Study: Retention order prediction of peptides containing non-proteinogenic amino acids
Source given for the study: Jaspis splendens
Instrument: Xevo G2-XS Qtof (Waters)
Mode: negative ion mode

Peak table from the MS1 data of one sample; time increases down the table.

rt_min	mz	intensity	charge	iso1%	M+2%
7.45	537.137	5.4e2	-	-	-
7.45	215.168	3.0e2	-	-	-
7.45	255.060	3.0e2	-	-	-
7.46	431.099	6.2e2	-	-	-
7.47	523.141	3.7e2	-	-	-
7.48	255.060	3.1e2	-	-	-
7.48	537.142	3.4e2	-	-	-
7.48	523.134	4.2e2	-	-	-
7.48	433.141	2.6e2	-	-	-
7.48	431.104	5.4e2	-	-	-
7.48	686.158	3.4e2	-	-	-
7.49	523.150	4.4e2	-	-	-
7.49	100.933	4.3e2	-	-	-
7.49	299.049	2.3e2	-	-	-
7.49	537.148	4.9e2	-	-	-
7.50	639.171	2.6e2	-	-	-
7.50	537.125	2.7e2	-	-	-
7.50	199.138	2.5e2	-	-	-
7.50	325.186	2.3e2	-	-	-
7.50	523.138	3.1e2	-	-	-
7.51	297.152	2.9e2	-	-	-
7.52	255.063	6.5e2	-	-	-
7.52	299.044	2.5e2	-	-	-
7.53	537.151	6.2e2	-	-	-
7.53	685.177	2.7e2	-	-	-
7.53	431.098	3.6e2	-	-	-
7.53	361.101	2.4e2	-	-	-
7.54	537.135	4.3e2	-	-	-
7.54	255.064	4.8e2	-	-	-
7.56	325.188	3.4e2	-	-	-
7.56	299.047	2.8e2	-	-	-
7.59	299.048	2.4e2	-	-	-
7.59	295.025	2.4e2	-	-	-
7.60	117.929	3.0e2	-	-	-
7.60	215.166	2.7e2	-	-	-
7.61	239.072	2.4e2	-	-	-
7.61	255.067	6.2e2	-	-	-
7.61	299.048	2.7e2	-	-	-
7.62	100.938	3.4e2	-	-	-
7.63	537.149	2.9e2	-	-	-
7.63	431.096	2.5e2	-	-	-
7.63	117.932	2.4e2	-	-	-
7.63	401.101	2.4e2	-	-	-
7.63	325.188	3.4e2	-	-	-
7.64	401.099	3.5e2	-	-	-
7.64	299.053	2.6e2	-	-	-
7.65	100.937	2.7e2	-	-	-
7.65	255.060	5.1e2	-	-	-
7.65	255.069	3.3e2	-	-	-
7.65	100.928	3.3e2	-	-	-
7.65	311.178	2.4e2	-	-	-
7.67	401.107	3.3e2	-	-	-
7.67	255.067	5.1e2	1	26	-
7.67	431.092	2.7e2	-	-	-
7.67	311.171	4.2e2	-	-	-
7.67	215.169	3.4e2	-	-	-
7.67	299.048	2.8e2	-	-	-
7.68	201.147	2.7e2	-	-	-
7.69	299.044	2.6e2	-	-	-
7.70	431.098	2.5e2	-	-	-
7.70	299.049	2.5e2	-	-	-
7.70	311.170	2.5e2	-	-	-
7.71	255.064	4.9e2	-	-	-
7.71	100.934	4.9e2	-	-	-
7.71	201.152	2.4e2	-	-	-
7.71	293.183	6.4e2	-	-	-
7.72	117.930	3.0e2	-	-	-
7.72	309.169	2.4e2	-	-	-
7.73	325.182	2.6e2	-	-	-
7.73	221.158	3.2e2	-	-	-
7.74	215.165	3.1e2	-	-	-
7.74	100.936	2.9e2	-	-	-
7.74	431.091	3.3e2	-	-	-
7.74	255.065	4.0e2	-	-	-
7.74	236.115	3.6e2	-	-	-
7.74	221.153	3.2e2	-	-	-
7.75	294.181	3.7e2	1	34	-
7.75	215.170	2.6e2	-	-	-
7.76	221.160	3.4e2	-	-	-
7.76	255.078	2.5e2	-	-	-
7.76	255.073	4.3e2	-	-	-
7.76	255.060	4.0e2	-	-	-
7.77	213.147	3.7e2	-	-	-
7.77	255.066	5.2e2	1	18	-
7.77	100.933	4.8e2	-	-	-
7.77	325.179	3.3e2	-	-	-
7.78	100.929	2.7e2	-	-	-
7.78	216.853	2.7e2	-	-	-
7.78	293.193	4.5e2	-	-	-
7.78	116.939	2.4e2	-	-	-
7.79	100.937	4.4e2	-	-	-
7.79	311.177	2.4e2	-	-	-
7.79	311.162	2.5e2	-	-	-
7.82	215.165	4.8e2	-	-	-
7.82	293.185	4.8e2	-	-	-
7.82	257.169	3.1e2	-	-	-
7.83	431.094	2.9e2	-	-	-
7.84	339.199	2.4e2	-	-	-
7.84	255.074	2.9e2	-	-	-
7.85	100.932	4.0e2	-	-	-
7.85	255.060	4.0e2	-	-	-
7.86	299.043	2.4e2	-	-	-
7.86	117.926	2.4e2	-	-	-
7.86	299.039	2.4e2	-	-	-
7.86	325.184	3.4e2	-	-	-
7.88	325.189	2.7e2	-	-	-
7.88	431.097	2.6e2	-	-	-
7.88	216.853	2.4e2	-	-	-
7.89	215.165	3.3e2	-	-	-
7.90	100.929	3.0e2	-	-	-
7.90	255.065	5.2e2	-	-	-
7.90	117.926	2.3e2	-	-	-
7.90	402.100	5.2e2	-	-	-
7.91	325.182	3.4e2	-	-	-
7.91	431.110	2.7e2	-	-	-
7.93	431.099	2.5e2	-	-	-
7.93	403.111	3.7e2	-	-	-
7.93	215.164	3.4e2	-	-	-
7.94	100.934	4.9e2	-	-	-
7.94	100.929	3.1e2	-	-	-
7.95	240.090	2.4e2	-	-	-
7.95	117.926	2.7e2	-	-	-
7.96	216.858	2.6e2	-	-	-
7.96	881.238	2.9e2	-	-	-
7.96	431.097	3.1e2	-	-	-
7.97	311.172	3.2e2	-	-	-
7.97	100.933	4.3e2	-	-	-
7.97	299.046	2.9e2	-	-	-
7.99	115.924	2.4e2	-	-	-
7.99	100.930	3.6e2	-	-	-
8.01	325.185	4.4e2	-	-	-
8.01	881.253	4.2e2	-	-	-
8.02	881.231	4.0e2	-	-	-
8.02	240.079	2.6e2	-	-	-
8.03	881.241	4.0e2	-	-	-
8.03	215.165	3.4e2	-	-	-
8.03	255.068	4.1e2	-	-	-
8.04	239.074	5.4e2	-	-	-
8.04	213.147	3.1e2	-	-	-
8.04	235.170	2.5e2	-	-	-
8.04	325.182	3.2e2	-	-	-
8.05	116.937	4.1e2	-	-	-
8.05	239.070	3.2e2	-	-	-
8.06	311.166	4.1e2	-	-	-
8.08	100.938	3.5e2	-	-	-
8.09	311.169	3.6e2	-	-	-
8.09	325.180	2.6e2	-	-	-
8.10	215.163	3.7e2	-	-	-
8.10	255.067	3.2e2	-	-	-
8.10	401.100	2.6e2	-	-	-
8.12	213.155	2.3e2	-	-	-
8.14	215.162	3.0e2	-	-	-
8.14	100.929	2.5e2	-	-	-
8.16	255.068	4.1e2	-	-	-
8.16	431.102	2.7e2	-	-	-
8.16	255.061	3.3e2	-	-	-
8.17	215.165	3.4e2	-	-	-
8.17	325.182	3.0e2	-	-	-
8.17	325.188	2.9e2	1	34	-
8.17	100.933	6.3e2	-	-	-
8.18	311.173	2.9e2	-	-	-
8.19	100.938	3.4e2	-	-	-
8.19	215.161	2.8e2	-	-	-
8.19	325.179	2.5e2	-	-	-
8.20	115.918	2.6e2	-	-	-
8.20	117.928	2.8e2	-	-	-
8.20	229.184	2.6e2	-	-	-
8.20	311.167	5.8e2	-	-	-
8.21	215.169	2.9e2	-	-	-
8.22	215.165	4.1e2	-	-	-
8.22	325.187	3.0e2	-	-	-
8.22	100.933	6.6e2	-	-	-
8.22	229.186	2.8e2	-	-	-
8.23	116.934	6.6e2	-	-	-
8.23	117.923	2.5e2	-	-	-
8.23	216.852	2.8e2	-	-	-
8.24	100.930	3.8e2	-	-	-
8.24	215.165	2.6e2	-	-	-
8.24	255.075	2.4e2	-	-	-
8.25	325.186	3.3e2	-	-	-
8.25	117.926	2.3e2	-	-	-
8.25	144.925	2.5e2	-	-	-
8.27	100.933	5.7e2	-	-	-
8.28	255.068	5.1e2	-	-	-
8.28	255.073	4.2e2	-	-	-
8.28	215.162	2.5e2	-	-	-
8.29	255.061	2.8e2	-	-	-
8.30	117.927	2.5e2	-	-	-
8.30	100.937	3.9e2	-	-	-
8.30	311.170	5.0e2	-	-	-
8.30	431.099	2.8e2	1	39	-
8.34	431.093	2.9e2	-	-	-
8.34	114.941	2.4e2	-	-	-
8.36	311.168	4.2e2	-	-	-
8.36	295.159	3.3e2	-	-	-
8.36	255.065	3.6e2	-	-	-
8.36	325.195	2.6e2	-	-	-
8.37	100.933	6.6e2	-	-	-
8.38	215.168	2.6e2	-	-	-
8.38	117.929	2.8e2	-	-	-
8.39	255.069	3.5e2	-	-	-
8.39	299.041	2.9e2	-	-	-
8.39	117.927	2.6e2	-	-	-
8.40	311.175	2.7e2	-	-	-
8.41	100.932	4.7e2	-	-	-
8.41	325.191	3.2e2	-	-	-
8.43	255.064	3.5e2	-	-	-
8.45	255.061	3.1e2	1	19	-
8.46	325.180	2.6e2	-	-	-
8.47	100.933	6.4e2	1	13	-
8.47	311.168	5.2e2	-	-	-
8.47	117.929	2.6e2	-	-	-
8.48	216.853	2.5e2	-	-	-
8.49	339.194	3.2e2	-	-	-
8.49	325.190	2.4e2	-	-	-
8.49	311.172	6.3e2	-	-	-
8.50	215.163	2.5e2	-	-	-
8.50	100.929	3.1e2	-	-	-
8.51	339.198	2.5e2	1	29	-
8.51	431.096	3.8e2	-	-	-
8.52	255.068	2.5e2	-	-	-
8.52	325.187	3.0e2	-	-	-
8.52	312.187	2.6e2	-	-	-
8.53	100.929	3.9e2	-	-	-
8.53	117.929	3.1e2	-	-	-
8.53	431.095	3.7e2	-	-	-
8.54	116.936	5.3e2	-	-	-
8.55	255.064	3.5e2	-	-	-
8.55	100.940	2.6e2	-	-	-
8.56	100.929	4.1e2	-	-	-
8.56	339.204	3.4e2	-	-	-
8.57	116.935	5.0e2	-	-	-
8.58	255.065	3.6e2	-	-	-
8.59	325.182	2.7e2	1	25	-
8.59	116.938	2.9e2	-	-	-
8.60	229.182	2.9e2	-	-	-
8.61	431.098	3.0e2	-	-	-
8.61	117.929	3.0e2	-	-	-
8.61	339.196	2.9e2	-	-	-
8.61	100.931	6.0e2	-	-	-
8.62	229.183	2.6e2	-	-	-
8.64	255.064	2.7e2	-	-	-
8.66	312.171	3.9e2	-	-	-
8.68	255.077	3.5e2	-	-	-
8.68	311.184	5.4e2	-	-	-
8.68	117.929	3.1e2	-	-	-
8.69	431.103	2.6e2	-	-	-
8.69	313.177	2.5e2	-	-	-
8.69	312.173	3.7e2	-	-	-
8.70	339.196	2.9e2	-	-	-
8.71	431.097	2.8e2	-	-	-
8.71	255.065	3.0e2	-	-	-
8.72	216.855	2.5e2	-	-	-
8.73	312.174	4.0e2	1	24	-
8.73	312.180	2.3e2	-	-	-
8.73	255.068	4.8e2	-	-	-
8.74	117.927	2.6e2	-	-	-
8.75	312.173	3.2e2	-	-	-
8.75	229.177	2.7e2	-	-	-
8.75	117.931	3.3e2	-	-	-
8.76	100.932	6.4e2	-	-	-
8.77	216.860	2.6e2	-	-	-
8.77	431.106	2.5e2	-	-	-
8.78	117.927	3.4e2	-	-	-
8.78	100.938	3.3e2	-	-	-
8.79	312.169	4.7e2	-	-	-
8.79	431.099	2.8e2	-	-	-
8.79	229.182	2.6e2	-	-	-
8.79	117.931	3.3e2	-	-	-
8.80	255.064	2.5e2	-	-	-
8.80	312.166	3.4e2	-	-	-
8.82	312.177	4.5e2	-	-	-
8.83	339.199	2.6e2	-	-	-
8.83	100.935	4.9e2	-	-	-
8.83	312.171	3.7e2	-	-	-
8.83	229.177	2.6e2	-	-	-
8.87	117.928	2.6e2	-	-	-
8.89	216.853	2.4e2	-	-	-
8.90	312.164	3.2e2	-	-	-
8.90	339.201	3.0e2	-	-	-
8.92	312.178	4.8e2	-	-	-
8.92	117.930	2.4e2	-	-	-
8.93	339.205	2.6e2	-	-	-
8.94	431.101	2.4e2	-	-	-
8.95	312.171	3.8e2	-	-	-
8.96	339.202	2.9e2	-	-	-
8.96	255.063	3.1e2	-	-	-
8.97	312.175	3.4e2	-	-	-
8.97	255.070	2.4e2	-	-	-
8.97	216.856	3.6e2	-	-	-
8.97	117.927	2.5e2	-	-	-
8.98	339.199	3.0e2	-	-	-
8.98	243.193	2.5e2	-	-	-
8.98	100.935	6.6e2	-	-	-
8.98	431.097	3.4e2	-	-	-
8.98	431.103	2.5e2	-	-	-
8.99	325.179	2.7e2	-	-	-
9.00	117.928	3.6e2	-	-	-
9.02	325.186	2.8e2	-	-	-
9.02	313.168	3.1e2	-	-	-
9.02	115.921	3.0e2	-	-	-
9.05	117.928	2.9e2	-	-	-
9.05	255.078	2.6e2	-	-	-
9.06	431.097	2.7e2	-	-	-
9.06	339.203	2.6e2	-	-	-
9.07	431.109	2.6e2	-	-	-
9.07	339.196	3.3e2	-	-	-
9.08	431.097	3.3e2	-	-	-
9.08	100.938	3.1e2	-	-	-
9.09	431.104	4.8e2	-	-	-
9.09	255.062	3.1e2	-	-	-
9.09	229.181	2.4e2	-	-	-
9.10	117.930	2.8e2	-	-	-
9.12	216.854	2.7e2	-	-	-
9.12	312.167	2.9e2	1	29	-
9.13	241.182	2.3e2	-	-	-
9.14	325.183	2.4e2	1	32	-
9.14	339.200	2.4e2	-	-	-
9.14	255.064	2.7e2	-	-	-
9.15	431.108	2.6e2	-	-	-
9.15	243.201	2.5e2	-	-	-
9.15	216.853	3.1e2	-	-	-
9.15	100.931	4.9e2	-	-	-
9.16	100.935	6.6e2	1	11	27
9.16	431.089	2.3e2	-	-	-
9.17	255.061	2.8e2	-	-	-
9.17	117.930	2.8e2	-	-	-
9.18	299.045	2.9e2	-	-	-
9.18	311.185	3.6e2	-	-	-
9.19	100.932	6.6e2	-	-	-
9.19	339.202	2.5e2	-	-	-
9.20	312.169	2.4e2	-	-	-
9.20	339.196	2.7e2	-	-	-
9.21	117.928	3.9e2	-	-	-
9.21	339.211	3.4e2	-	-	-
9.22	144.923	2.4e2	-	-	-
9.23	265.120	2.8e2	-	-	-
9.24	431.093	2.5e2	-	-	-
9.24	339.203	2.7e2	-	-	-
9.24	312.176	2.4e2	-	-	-
9.25	312.167	3.4e2	-	-	-
9.25	339.199	2.9e2	1	23	-
9.26	100.938	4.4e2	-	-	-
9.26	100.929	3.6e2	-	-	-
9.28	255.062	3.0e2	-	-	-
9.29	117.930	3.3e2	-	-	-
9.30	117.926	3.1e2	-	-	-
9.31	102.934	2.7e2	-	-	-
9.31	101.933	2.4e2	-	-	-
9.33	339.199	2.9e2	-	-	-
9.33	339.204	2.5e2	-	-	-
9.34	216.858	2.9e2	-	-	-
9.35	144.923	2.4e2	-	-	-
9.35	431.097	2.9e2	-	-	-
9.38	144.926	2.6e2	-	-	-
9.39	339.201	4.7e2	-	-	-
9.39	117.928	2.9e2	-	-	-
9.40	431.095	2.5e2	-	-	-
9.40	299.046	2.4e2	1	33	-
9.42	325.187	2.7e2	-	-	-
9.42	117.929	3.4e2	-	-	-
9.43	402.098	4.4e2	-	-	-
9.44	402.114	2.5e2	-	-	-
9.44	100.942	2.3e2	-	-	-
9.45	216.855	3.2e2	-	-	-
9.45	339.201	3.3e2	-	-	-
9.46	255.069	2.9e2	-	-	-
9.47	117.930	4.6e2	-	-	-
9.47	402.099	3.0e2	-	-	-
9.47	431.097	2.6e2	-	-	-
9.47	117.925	2.9e2	-	-	-
9.47	200.853	2.3e2	-	-	-
9.47	325.184	3.5e2	-	-	-
9.47	216.857	2.6e2	-	-	-
9.48	117.926	2.9e2	-	-	-
9.49	339.196	4.5e2	-	-	-
9.50	325.186	4.0e2	-	-	-
9.51	216.853	3.2e2	-	-	-
9.51	100.940	3.5e2	-	-	-
9.52	339.200	4.2e2	-	-	-
9.52	200.862	2.4e2	-	-	-
9.53	255.067	3.1e2	-	-	-
9.54	255.069	2.7e2	-	-	-
9.54	325.184	3.5e2	-	-	-
9.55	255.075	2.6e2	-	-	-
9.56	100.938	4.1e2	-	-	-
9.57	339.197	5.9e2	-	-	-
9.57	431.104	3.3e2	-	-	-
9.57	401.099	3.1e2	-	-	-
9.57	117.927	3.1e2	-	-	-
9.57	117.931	2.7e2	-	-	-
9.57	100.940	2.9e2	-	-	-
9.58	325.189	3.3e2	-	-	-
9.59	100.941	2.7e2	-	-	-
9.59	431.098	2.8e2	-	-	-
9.61	311.182	3.6e2	-	-	-
9.61	102.935	2.5e2	-	-	-
9.62	117.930	3.0e2	-	-	-
9.62	325.185	3.4e2	-	-	-
9.62	216.851	3.0e2	-	-	-
